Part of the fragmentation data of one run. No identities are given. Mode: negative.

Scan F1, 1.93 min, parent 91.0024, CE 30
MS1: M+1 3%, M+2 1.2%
(50.9709,100%)
(66.4554,100%)

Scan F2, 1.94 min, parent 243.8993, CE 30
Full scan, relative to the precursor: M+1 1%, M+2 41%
(61.9870,100%)
(151.9134,2%)
(197.9059,41%)
(243.8993,38%)

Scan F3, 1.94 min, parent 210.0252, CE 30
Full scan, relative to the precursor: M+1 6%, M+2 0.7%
(61.9870,100%)

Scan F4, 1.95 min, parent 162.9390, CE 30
(61.9870,100%)
(91.0542,3%)
(116.9200,3%)

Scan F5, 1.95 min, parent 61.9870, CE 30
(61.9870,100%)

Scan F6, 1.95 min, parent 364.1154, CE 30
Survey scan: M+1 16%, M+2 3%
(61.9870,84%)
(161.0473,28%)
(193.0379,3%)
(215.1764,6%)
(271.1089,30%)
(283.1090,100%)
(301.1195,93%)

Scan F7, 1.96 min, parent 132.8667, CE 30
(71.0128,1%)
(115.0031,1%)
(132.8668,100%)

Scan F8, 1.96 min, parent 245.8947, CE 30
(61.9870,100%)
(199.9012,41%)
(245.8948,40%)

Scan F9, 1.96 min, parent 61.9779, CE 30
(61.9870,100%)

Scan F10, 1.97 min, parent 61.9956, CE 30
(61.9870,100%)

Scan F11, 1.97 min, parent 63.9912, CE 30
(63.9913,100%)

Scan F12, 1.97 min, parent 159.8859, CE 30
(57.9744,3%)
(61.9870,100%)
(113.8928,3%)
(113.9252,9%)
(159.8860,53%)

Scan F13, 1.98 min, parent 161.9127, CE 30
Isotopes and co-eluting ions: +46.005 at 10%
(61.9870,52%)
(115.9196,100%)
(161.9128,28%)

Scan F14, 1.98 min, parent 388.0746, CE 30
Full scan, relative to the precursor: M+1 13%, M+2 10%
(61.9870,100%)
(216.6665,4%)

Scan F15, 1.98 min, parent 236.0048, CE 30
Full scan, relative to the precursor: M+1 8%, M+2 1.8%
(61.9870,100%)

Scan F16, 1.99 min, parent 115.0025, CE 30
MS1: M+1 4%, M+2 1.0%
(69.0628,4%)
(71.0126,100%)
(115.0025,60%)

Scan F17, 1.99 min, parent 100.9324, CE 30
(55.0177,5%)
(57.0331,4%)
(63.9294,2%)
(73.0280,3%)
(100.9325,100%)

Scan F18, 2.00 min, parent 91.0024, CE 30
(57.9674,85%)
(71.5766,87%)
(73.2619,93%)
(73.6944,100%)

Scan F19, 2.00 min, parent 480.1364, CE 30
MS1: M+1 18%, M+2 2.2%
(61.9870,100%)

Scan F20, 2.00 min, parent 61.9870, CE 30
(61.9870,100%)

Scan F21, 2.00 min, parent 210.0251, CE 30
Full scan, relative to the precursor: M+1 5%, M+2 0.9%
(61.9870,100%)

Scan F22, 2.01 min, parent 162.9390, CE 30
(61.9870,100%)
(116.9197,10%)

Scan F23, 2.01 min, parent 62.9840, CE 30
(62.9841,100%)
(62.9912,33%)

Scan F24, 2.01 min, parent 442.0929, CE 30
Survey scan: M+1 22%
(61.9870,100%)

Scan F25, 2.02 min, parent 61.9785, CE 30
(61.9870,100%)

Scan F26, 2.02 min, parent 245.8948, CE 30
(61.9870,100%)
(199.9014,38%)
(245.8949,37%)

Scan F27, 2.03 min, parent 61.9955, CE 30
(61.9870,100%)

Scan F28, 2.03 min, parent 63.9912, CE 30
(63.9913,100%)

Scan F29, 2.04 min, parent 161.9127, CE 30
(61.9870,40%)
(115.9196,100%)
(161.9128,29%)

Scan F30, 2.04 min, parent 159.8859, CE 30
(57.9744,2%)
(61.9870,100%)
(113.8928,2%)
(113.9250,10%)
(159.8859,52%)

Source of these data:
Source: Arabidopsis thaliana
Mass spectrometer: Thermo Q Exactive HF hybrid Orbitrap
Sample: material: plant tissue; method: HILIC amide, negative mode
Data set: Arabidopsis Nit1 knockout metabolomics
